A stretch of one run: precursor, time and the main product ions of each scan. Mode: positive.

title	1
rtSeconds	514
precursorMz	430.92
    54.75 301
    158.96 534
    162.95 301
    226.95 1000
    253.93 227
    278.90 244
    298.92 273
    319.20 341
    323.87 267
    328.23 267
    350.86 256
    391.27 267
    428.41 239
    429.32 295
END

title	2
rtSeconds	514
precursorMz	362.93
    149.03 353
    158.97 1000
    207.10 304
    250.18 299
    272.92 288
    278.92 397
    279.88 283
    282.88 310
    294.95 321
    300.89 766
    312.60 310
    360.37 277
    361.22 522
    363.25 293
END

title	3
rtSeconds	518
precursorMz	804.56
    144.93 385
    184.07 769
    185.07 353
    186.08 378
    310.14 397
    398.89 333
    466.91 359
    621.50 865
    661.61 353
    718.45 346
    724.62 359
    745.48 583
    746.50 872
    804.55 1000
END

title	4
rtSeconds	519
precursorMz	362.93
    96.09 454
    148.98 600
    158.96 555
    159.97 464
    162.05 418
    191.49 555
    266.05 609
    287.28 491
    300.89 855
    301.89 473
    361.17 682
    363.18 536
    363.26 1000
    363.29 418
END

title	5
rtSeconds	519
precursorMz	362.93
    158.96 1000
    195.05 424
    226.95 331
    232.05 324
    242.05 444
    248.94 331
    269.30 404
    278.90 318
    301.88 324
    320.90 430
    323.13 384
    361.24 616
    362.73 391
    363.25 550
END

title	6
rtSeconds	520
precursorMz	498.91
    140.08 373
    158.96 558
    166.55 215
    226.96 1000
    255.13 240
    265.15 223
    276.93 391
    294.95 249
    359.22 266
    369.19 215
    384.83 223
    468.27 253
    497.23 258
    498.93 335
END

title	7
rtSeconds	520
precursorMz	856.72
    146.98 207
    184.07 1000
    205.09 141
    317.01 151
    379.93 213
    522.62 151
    639.24 188
    671.85 160
    675.78 157
    701.24 151
    795.99 144
    856.70 188
    856.71 182
    856.74 295
END

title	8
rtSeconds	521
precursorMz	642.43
    174.94 396
    292.12 379
    345.14 448
    387.14 466
    394.45 483
    396.18 526
    419.91 483
    460.84 457
    484.89 474
    508.78 422
    526.84 1000
    548.80 431
    642.43 500
    642.49 466
END

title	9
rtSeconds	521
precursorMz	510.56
    194.09 204
    247.14 187
    254.29 221
    255.29 247
    276.90 226
    282.32 277
    361.86 183
    362.86 187
    400.85 234
    409.24 213
    410.83 170
    412.41 230
    440.97 230
    510.57 1000
END

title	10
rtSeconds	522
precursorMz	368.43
    92.36 32
    162.95 323
    226.12 199
    237.12 403
    241.67 70
    254.87 156
    256.87 258
    258.82 317
    264.27 220
    295.16 349
    301.22 215
    306.21 91
    366.70 91
    368.43 1000
END

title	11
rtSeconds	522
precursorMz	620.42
    120.05 426
    133.08 331
    247.15 325
    330.89 290
    344.21 296
    356.91 296
    407.19 325
    418.91 284
    463.22 308
    478.86 302
    489.25 325
    603.35 308
    617.40 355
    620.42 1000
END

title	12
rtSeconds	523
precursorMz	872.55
    184.07 496
    200.95 438
    273.04 512
    528.87 537
    534.86 686
    685.83 455
    728.39 463
    743.49 471
    745.47 611
    775.19 446
    804.57 1000
    805.55 694
    806.57 926
    808.18 512
END

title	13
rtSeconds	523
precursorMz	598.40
    223.10 428
    226.95 635
    311.15 373
    325.06 437
    378.26 587
    381.29 397
    385.21 428
    456.01 444
    462.00 373
    468.25 563
    489.78 476
    512.95 444
    554.76 405
    598.40 1000
END

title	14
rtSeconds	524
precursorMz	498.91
    158.96 374
    173.08 203
    173.12 221
    224.93 235
    226.95 1000
    292.92 192
    294.93 203
    319.14 189
    328.94 238
    362.93 228
    416.28 221
    454.58 214
    497.25 221
    498.95 253
END

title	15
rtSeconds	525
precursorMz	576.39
    216.92 215
    264.22 211
    286.95 207
    304.92 200
    306.96 200
    308.91 200
    346.95 236
    370.90 196
    381.30 244
    411.22 222
    441.87 287
    466.24 204
    483.83 200
    576.39 1000
END

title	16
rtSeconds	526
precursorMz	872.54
    158.97 462
    301.15 462
    448.82 403
    460.88 513
    558.82 571
    615.54 496
    679.31 437
    712.74 487
    718.76 412
    741.23 580
    804.57 1000
    805.54 723
    805.58 462
    806.56 496
END

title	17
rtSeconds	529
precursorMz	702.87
    98.07 138
    111.12 134
    158.97 191
    184.07 1000
    185.08 136
    226.96 379
    294.94 315
    322.86 153
    337.26 126
    339.29 203
    362.93 239
    381.29 165
    544.79 129
    549.84 150
END

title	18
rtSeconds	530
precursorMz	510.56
    254.29 146
    258.27 257
    284.91 158
    300.88 146
    306.22 158
    310.36 146
    386.83 191
    416.84 146
    462.82 218
    466.19 170
    510.35 158
    510.50 161
    510.57 1000
    510.85 379
END

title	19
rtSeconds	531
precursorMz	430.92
    140.07 380
    156.99 342
    158.96 1000
    187.10 335
    198.99 399
    223.10 335
    226.97 361
    240.93 323
    306.87 304
    311.29 285
    322.23 399
    391.18 279
    429.32 570
    431.28 342
END

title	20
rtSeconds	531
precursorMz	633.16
    158.97 329
    222.95 257
    226.95 1000
    227.96 214
    289.93 224
    294.94 286
    300.94 205
    308.91 200
    338.04 209
    362.93 295
    378.22 281
    459.23 238
    522.62 209
    526.89 243
END

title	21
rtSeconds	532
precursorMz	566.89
    158.96 645
    197.08 216
    206.10 255
    226.95 1000
    260.18 221
    279.90 212
    303.20 229
    365.34 208
    386.83 221
    427.33 307
    490.25 238
    497.83 234
    500.79 238
    542.65 234
END

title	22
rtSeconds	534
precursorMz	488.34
    158.97 544
    200.95 239
    209.13 249
    216.92 277
    226.96 258
    227.95 225
    312.89 244
    359.24 296
    374.52 282
    383.26 277
    386.18 272
    398.89 239
    405.84 333
    488.34 1000
END

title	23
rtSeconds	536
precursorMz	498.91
    90.98 403
    158.96 1000
    162.05 396
    172.12 556
    226.96 819
    278.91 431
    301.14 354
    322.87 410
    351.17 389
    423.25 326
    436.23 333
    496.55 382
    497.28 312
    498.61 312
END

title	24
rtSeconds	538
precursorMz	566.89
    140.96 216
    146.99 205
    158.97 759
    226.95 1000
    227.96 212
    262.92 155
    278.92 158
    293.16 144
    300.89 155
    322.87 176
    370.26 183
    390.87 173
    416.88 234
    456.85 158
END

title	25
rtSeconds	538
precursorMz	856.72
    184.08 1000
    185.07 145
    226.96 131
    242.97 166
    339.30 128
    388.84 140
    446.90 131
    446.93 148
    692.90 163
    739.84 160
    787.55 140
    788.55 157
    854.67 140
    854.71 136
END

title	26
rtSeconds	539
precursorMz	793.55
    184.07 657
    185.08 261
    190.92 257
    226.95 291
    392.88 313
    539.75 252
    605.56 396
    633.79 252
    653.55 226
    666.49 504
    668.54 257
    725.55 1000
    726.57 344
    735.52 226
END

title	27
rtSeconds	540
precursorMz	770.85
    119.09 261
    164.01 252
    175.05 308
    184.07 1000
    200.96 214
    205.12 244
    226.95 722
    362.93 265
    364.01 239
    430.92 222
    437.20 235
    496.28 239
    548.14 231
    564.79 222
END

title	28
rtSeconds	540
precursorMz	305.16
    117.07 355
    139.01 406
    212.24 739
    233.12 283
    289.15 319
    290.19 254
    305.16 1000
END

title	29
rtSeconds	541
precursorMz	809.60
    90.69 275
    184.07 1000
    338.28 454
    362.94 281
    414.28 291
    526.84 337
    558.84 296
    576.77 271
    605.55 322
    624.60 408
    700.82 291
    754.52 265
    761.52 265
    809.60 332
END

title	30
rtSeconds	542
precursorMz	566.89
    123.08 107
    158.96 588
    179.08 130
    208.95 147
    209.08 141
    226.95 1000
    227.95 100
    275.17 128
    298.93 104
    320.90 107
    349.21 96
    352.91 98
    396.87 92
    431.38 94
END

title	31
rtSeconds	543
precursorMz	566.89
    90.98 158
    158.96 480
    159.98 148
    220.94 113
    226.95 1000
    227.96 163
    279.92 148
    338.11 153
    344.15 106
    358.86 118
    426.84 155
    462.80 128
    532.35 123
    565.14 111
END

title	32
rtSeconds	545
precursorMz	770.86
    162.95 211
    164.01 188
    184.08 1000
    226.96 523
    294.94 260
    362.93 302
    409.34 188
    413.27 607
    467.24 195
    523.61 198
    557.28 205
    731.52 188
    768.60 185
    770.50 198
END

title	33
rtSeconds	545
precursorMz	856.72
    184.08 1000
    185.08 210
    230.97 223
    270.98 223
    488.90 248
    516.86 269
    702.21 219
    725.56 214
    734.25 294
    762.16 231
    793.61 227
    854.47 244
    854.68 210
    856.73 336
END

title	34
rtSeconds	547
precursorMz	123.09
    51.83 322
    91.73 186
    92.05 421
    92.52 279
    104.06 407
    106.07 1000
    106.23 264
    106.25 193
    106.29 164
    107.07 850
    107.16 236
    120.10 443
    121.09 536
    123.09 214
END

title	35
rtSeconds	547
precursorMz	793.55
    135.00 425
    184.08 1000
    243.21 373
    568.27 425
    584.79 405
    607.58 373
    610.79 418
    646.40 399
    725.56 765
    726.77 386
    727.58 431
    731.50 386
    791.60 529
    793.67 399
END

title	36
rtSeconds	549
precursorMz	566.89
    137.06 139
    158.97 157
    162.05 149
    226.95 1000
    227.96 124
    232.88 146
    240.92 109
    242.94 114
    306.16 111
    382.82 111
    391.85 149
    405.32 104
    430.86 129
    437.29 141
END

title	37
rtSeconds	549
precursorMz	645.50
    124.05 173
    216.94 274
    218.92 191
    242.92 173
    268.31 227
    289.16 191
    312.88 206
    348.89 202
    420.86 217
    462.92 231
    466.89 177
    587.57 170
    645.37 202
    645.49 1000
END

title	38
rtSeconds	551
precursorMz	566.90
    90.98 143
    155.07 125
    211.09 130
    226.95 1000
    243.91 105
    294.94 98
    390.85 114
    406.34 98
    463.36 105
    475.40 136
    499.31 114
    502.34 100
    542.97 118
    565.33 107
END

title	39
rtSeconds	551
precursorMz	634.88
    158.96 249
    211.09 120
    226.96 1000
    227.96 141
    230.94 133
    294.94 123
    331.25 141
    362.93 154
    428.13 133
    470.25 128
    474.33 126
    589.81 138
    604.87 113
    634.72 120
END

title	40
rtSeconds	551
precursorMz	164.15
    92.56 280
    108.09 180
    118.06 187
    119.97 163
    120.08 397
    121.09 147
    122.09 163
    133.09 153
    134.10 570
    135.11 1000
    136.11 197
    148.11 217
    149.13 547
    164.14 183
END

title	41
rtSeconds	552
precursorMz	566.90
    158.97 250
    225.07 135
    226.90 102
    226.95 1000
    227.96 104
    291.21 110
    362.86 99
    362.92 112
    364.87 102
    369.87 161
    395.17 137
    402.18 114
    420.82 116
    438.26 112
END

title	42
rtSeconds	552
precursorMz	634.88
    158.96 322
    177.12 144
    226.96 1000
    227.96 105
    231.10 92
    287.13 101
    294.93 94
    294.95 115
    362.93 92
    366.42 113
    367.20 117
    381.29 99
    497.82 96
    634.84 138
END

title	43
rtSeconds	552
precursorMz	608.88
    129.99 164
    158.96 152
    160.97 172
    200.95 1000
    208.95 172
    250.18 167
    265.98 237
    270.97 164
    311.31 152
    336.93 172
    418.32 178
    510.57 181
    606.40 175
    607.38 161
END

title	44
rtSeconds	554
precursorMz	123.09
    103.05 159
    106.07 1000
    106.11 73
    107.07 427
    120.08 164
END

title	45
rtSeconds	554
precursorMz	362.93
    90.98 149
    120.09 230
    158.97 1000
    162.05 155
    208.92 168
    226.96 404
    227.96 283
    231.06 149
    241.07 177
    277.21 152
    278.91 196
    300.90 363
    363.22 208
    363.26 267
END

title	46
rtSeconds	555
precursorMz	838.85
    226.95 1000
    243.95 363
    362.28 339
    362.92 696
    381.32 357
    430.92 887
    539.38 363
    587.41 363
    588.81 351
    632.79 322
    656.78 315
    702.73 369
    768.70 339
    834.74 303
END

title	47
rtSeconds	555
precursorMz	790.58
    146.99 273
    184.08 1000
    301.21 348
    331.15 308
    416.85 278
    486.02 278
    540.79 263
    559.80 379
    604.80 283
    605.56 273
    657.02 293
    731.50 783
    746.49 308
    790.59 338
END

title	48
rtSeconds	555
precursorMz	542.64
    90.98 188
    132.99 175
    135.00 538
    200.95 1000
    226.96 229
    343.14 179
    360.89 206
    387.19 188
    404.30 170
    473.83 354
    494.81 247
    516.86 202
    540.59 206
    542.97 229
END

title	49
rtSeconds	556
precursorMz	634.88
    117.10 136
    158.97 228
    160.98 154
    200.96 128
    226.95 1000
    243.94 138
    255.94 136
    294.94 138
    323.15 118
    335.34 123
    390.85 120
    396.30 138
    575.33 126
    616.40 126
END

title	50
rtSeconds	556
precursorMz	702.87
    121.10 111
    133.09 92
    184.08 1000
    226.95 494
    227.98 104
    265.15 107
    265.26 99
    297.04 125
    359.22 99
    362.93 137
    363.93 104
    364.27 99
    430.92 120
    563.55 137
END

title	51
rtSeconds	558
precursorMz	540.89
    132.99 207
    135.00 367
    174.96 234
    181.09 262
    188.99 246
    200.96 1000
    201.95 230
    221.98 207
    235.13 227
    295.14 293
    301.89 207
    307.16 219
    361.90 262
    413.85 234
END

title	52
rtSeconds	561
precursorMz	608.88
    129.99 205
    135.00 188
    158.97 188
    200.96 410
    226.95 578
    270.97 266
    276.94 430
    298.92 221
    336.93 1000
    337.93 193
    404.92 447
    605.45 197
    606.41 283
    606.56 188
END

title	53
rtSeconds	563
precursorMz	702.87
    164.08 111
    184.08 1000
    226.95 782
    227.96 184
    294.94 275
    300.92 102
    340.30 107
    342.18 111
    362.93 378
    364.93 109
    472.30 125
    500.89 105
    528.80 103
    563.55 105
END

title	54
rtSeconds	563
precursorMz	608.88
    135.00 140
    158.97 168
    162.94 117
    200.95 1000
    203.34 138
    226.95 130
    249.16 117
    336.93 145
    355.24 112
    408.90 126
    488.83 114
    520.77 170
    545.77 124
    587.32 128
END

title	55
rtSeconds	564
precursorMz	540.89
    129.99 469
    166.74 475
    197.98 271
    200.96 1000
    212.14 254
    216.94 249
    217.08 282
    226.96 418
    265.12 271
    270.98 350
    277.14 333
    295.09 271
    305.03 260
    338.86 311
END

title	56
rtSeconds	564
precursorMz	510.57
    108.95 207
    172.96 207
    198.09 256
    226.95 230
    240.26 193
    282.32 418
    286.31 204
    375.95 193
    437.22 193
    492.57 182
    507.42 193
    508.60 233
    510.28 189
    510.57 1000
END

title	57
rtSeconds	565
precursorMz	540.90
    100.96 188
    135.00 173
    135.01 310
    158.96 173
    200.95 1000
    201.95 173
    202.96 188
    226.96 232
    282.29 236
    336.92 236
    352.96 184
    438.84 177
    499.23 221
    541.24 295
END

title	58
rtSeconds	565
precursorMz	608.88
    129.99 317
    141.09 427
    158.97 366
    200.95 1000
    221.19 323
    249.11 579
    265.96 640
    270.98 561
    291.16 348
    330.90 348
    336.93 921
    404.91 482
    471.23 311
    515.82 390
END

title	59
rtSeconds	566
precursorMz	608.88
    135.00 126
    146.99 184
    158.98 152
    198.94 141
    200.96 1000
    201.16 132
    216.94 144
    226.96 279
    227.96 172
    250.11 124
    265.97 178
    268.94 149
    347.20 132
    357.14 190
END

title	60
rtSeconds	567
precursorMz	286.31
    148.11 1000
    203.22 105
END

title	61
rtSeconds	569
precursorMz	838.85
    135.01 227
    226.95 532
    294.94 245
    362.93 1000
    427.08 264
    430.92 773
    498.92 370
    521.89 250
    527.82 241
    566.95 231
    589.29 241
    634.90 319
    768.53 250
    836.58 241
END

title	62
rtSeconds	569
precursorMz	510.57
    254.28 353
    258.28 111
    284.84 131
    302.18 129
    302.21 151
    304.16 120
    349.16 155
    404.80 120
    464.29 124
    475.77 140
    491.31 131
    493.54 113
    510.33 117
    510.57 1000
END

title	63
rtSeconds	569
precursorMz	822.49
    184.08 326
    226.96 533
    264.27 179
    430.92 172
    465.28 228
    481.16 197
    618.77 214
    619.62 182
    654.81 179
    678.58 172
    685.10 214
    754.54 305
    822.49 1000
    822.65 197
END

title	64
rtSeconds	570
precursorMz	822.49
    146.98 242
    184.08 258
    226.95 625
    281.94 254
    349.00 246
    443.93 250
    447.91 242
    510.98 250
    616.80 238
    621.28 258
    756.55 583
    819.69 233
    822.49 1000
    822.63 233
END

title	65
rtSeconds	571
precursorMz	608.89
    125.02 180
    129.99 145
    158.97 173
    162.06 145
    165.09 202
    200.95 1000
    305.14 145
    336.93 177
    362.88 192
    387.14 164
    402.86 177
    407.87 167
    482.88 177
    605.48 192
END

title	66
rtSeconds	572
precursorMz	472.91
    129.99 611
    135.00 736
    139.04 736
    174.95 639
    200.06 639
    237.16 708
    265.97 625
    291.18 764
    324.88 861
    359.85 611
    413.27 625
    471.24 750
    471.34 1000
    473.30 639
END

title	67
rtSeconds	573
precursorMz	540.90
    123.04 147
    128.95 226
    129.99 177
    135.00 180
    145.10 147
    161.02 150
    183.13 217
    200.96 1000
    203.07 144
    226.95 156
    263.12 144
    310.94 144
    312.88 168
    502.49 150
END

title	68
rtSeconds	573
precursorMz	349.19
    212.72 278
    213.26 158
    213.35 83
    213.39 211
    214.88 173
    216.05 421
    233.09 195
    264.28 256
    347.14 459
    349.19 1000
    349.33 338
END

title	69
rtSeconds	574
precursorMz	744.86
    158.97 258
    184.08 1000
    200.95 211
    216.93 186
    226.96 438
    270.98 255
    286.94 180
    336.94 276
    337.94 199
    338.94 186
    362.93 196
    430.93 177
    570.85 183
    603.54 224
END

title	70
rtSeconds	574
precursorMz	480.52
    140.96 191
    162.94 253
    164.94 245
    230.95 241
    240.92 203
    241.92 208
    243.94 224
    277.06 191
    299.88 220
    393.33 241
    427.18 274
    471.26 286
    478.24 208
    480.52 1000
END

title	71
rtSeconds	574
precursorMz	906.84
    174.94 313
    184.07 500
    226.95 1000
    274.07 269
    362.94 522
    365.31 313
    430.92 983
    431.91 302
    439.23 264
    498.92 500
    566.89 258
    680.73 258
    713.92 308
    904.69 269
END

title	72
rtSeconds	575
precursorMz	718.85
    226.95 841
    378.92 424
    379.92 432
    381.30 750
    400.87 439
    447.91 455
    488.84 417
    514.90 470
    534.87 1000
    536.83 409
    580.85 477
    619.78 447
    624.83 508
    715.40 432
END

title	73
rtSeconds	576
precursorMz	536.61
    161.10 131
    177.09 161
    200.96 262
    206.09 131
    208.11 112
    226.95 131
    240.92 122
    242.92 161
    256.27 84
    401.27 100
    471.23 135
    475.29 86
    497.30 107
    536.62 1000
END

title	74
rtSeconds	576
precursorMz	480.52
    180.07 90
    180.97 100
    184.07 112
    196.10 90
    200.96 83
    211.05 115
    212.14 88
    214.21 96
    230.93 102
    242.98 90
    343.13 140
    364.88 110
    441.29 87
    480.52 1000
END

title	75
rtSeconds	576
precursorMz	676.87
    135.01 182
    158.96 182
    200.95 1000
    226.95 562
    227.96 240
    265.96 175
    266.02 192
    267.00 192
    268.97 226
    270.98 195
    336.93 370
    406.84 175
    482.84 182
    648.41 192
END

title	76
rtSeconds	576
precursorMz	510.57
    200.96 156
    226.96 141
    241.91 166
    258.89 144
    314.35 172
    341.13 188
    347.86 181
    372.17 169
    471.37 184
    492.57 184
    494.57 141
    508.33 194
    510.36 191
    510.56 1000
END

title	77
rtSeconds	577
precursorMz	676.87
    139.15 405
    200.95 1000
    202.97 301
    226.95 951
    264.28 337
    265.96 423
    270.98 718
    294.93 362
    308.16 423
    336.93 325
    337.00 442
    338.97 350
    482.33 350
    556.84 313
END

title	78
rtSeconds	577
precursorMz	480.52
    122.95 112
    230.94 123
    256.27 161
    271.12 119
    280.90 112
    302.85 117
    329.25 128
    331.15 137
    343.23 137
    371.10 130
    405.83 126
    414.27 112
    480.16 128
    480.52 1000
END

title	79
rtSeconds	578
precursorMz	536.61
    107.95 188
    129.99 374
    158.96 166
    159.97 166
    200.96 172
    227.20 188
    253.12 204
    270.32 220
    322.88 208
    363.18 188
    423.81 176
    501.29 233
    533.87 208
    536.62 1000
END

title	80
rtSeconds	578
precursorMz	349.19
    123.04 402
    144.93 394
    149.12 260
    164.94 157
    179.01 339
    184.06 394
    264.28 260
    343.54 307
    347.13 102
    347.25 268
    349.19 1000
    349.24 527
    349.34 134
    349.55 157
END

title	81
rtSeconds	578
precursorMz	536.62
    158.96 113
    200.96 142
    226.95 193
    230.11 115
    252.91 135
    254.28 140
    270.32 257
    283.28 115
    313.87 122
    335.26 124
    424.82 140
    513.30 168
    536.33 124
    536.62 1000
END

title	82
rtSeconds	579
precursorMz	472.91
    135.00 241
    137.06 155
    200.96 1000
    203.00 135
    203.99 158
    270.02 128
    270.98 376
    288.89 155
    308.91 148
    336.94 138
    420.86 130
    437.24 165
    457.01 148
    473.20 133
END

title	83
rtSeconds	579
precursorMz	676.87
    193.06 238
    197.97 241
    200.95 529
    226.95 215
    265.96 353
    270.99 437
    330.25 199
    334.00 184
    336.93 1000
    404.91 199
    411.20 199
    455.32 249
    455.82 218
    576.80 272
END

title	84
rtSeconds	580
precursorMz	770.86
    158.97 401
    164.01 191
    184.08 780
    197.07 172
    226.95 1000
    227.96 294
    289.15 178
    294.94 317
    362.94 731
    366.91 207
    430.92 311
    498.92 175
    656.78 217
    768.56 191
END

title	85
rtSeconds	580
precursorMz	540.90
    129.99 162
    135.01 197
    158.97 240
    163.07 162
    189.05 168
    197.98 191
    200.96 1000
    226.95 191
    268.94 184
    281.11 184
    283.32 243
    502.50 159
    512.87 168
    538.65 175
END

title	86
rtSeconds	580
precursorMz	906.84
    158.97 249
    226.96 351
    294.95 272
    298.92 241
    362.93 328
    430.92 1000
    472.90 241
    498.90 472
    552.21 219
    566.90 249
    748.77 245
    768.77 264
    803.75 219
    826.75 253
END

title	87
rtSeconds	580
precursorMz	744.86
    158.97 336
    184.08 1000
    200.95 689
    205.09 294
    226.95 523
    270.98 268
    305.51 323
    336.93 511
    385.28 311
    401.94 268
    404.92 698
    603.54 332
    607.56 268
    612.76 260
END

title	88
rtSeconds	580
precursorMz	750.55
    135.01 396
    159.00 396
    164.01 535
    184.08 438
    226.95 722
    361.28 694
    365.26 403
    387.29 1000
    525.90 417
    707.50 431
    709.40 743
    710.42 500
    748.85 403
    750.54 882
END

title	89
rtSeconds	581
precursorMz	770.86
    146.98 170
    158.96 386
    164.01 167
    184.07 640
    185.08 162
    226.95 1000
    291.13 172
    294.94 384
    362.93 473
    363.92 149
    430.92 363
    432.85 167
    557.80 191
    729.49 185
END

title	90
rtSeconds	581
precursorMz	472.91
    107.97 312
    129.99 299
    135.00 583
    164.08 285
    200.95 1000
    202.99 444
    209.09 382
    240.92 375
    268.97 299
    391.86 299
    470.40 611
    471.36 542
    473.20 347
    473.30 542
END

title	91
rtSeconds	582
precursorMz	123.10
    94.06 184
    105.07 196
    105.95 184
    106.07 1000
    107.07 737
    108.08 279
    119.08 296
    120.08 586
    121.09 346
    123.09 291
END

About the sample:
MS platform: maXis
Sample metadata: run type: blank
Title: CF sinusitis samples
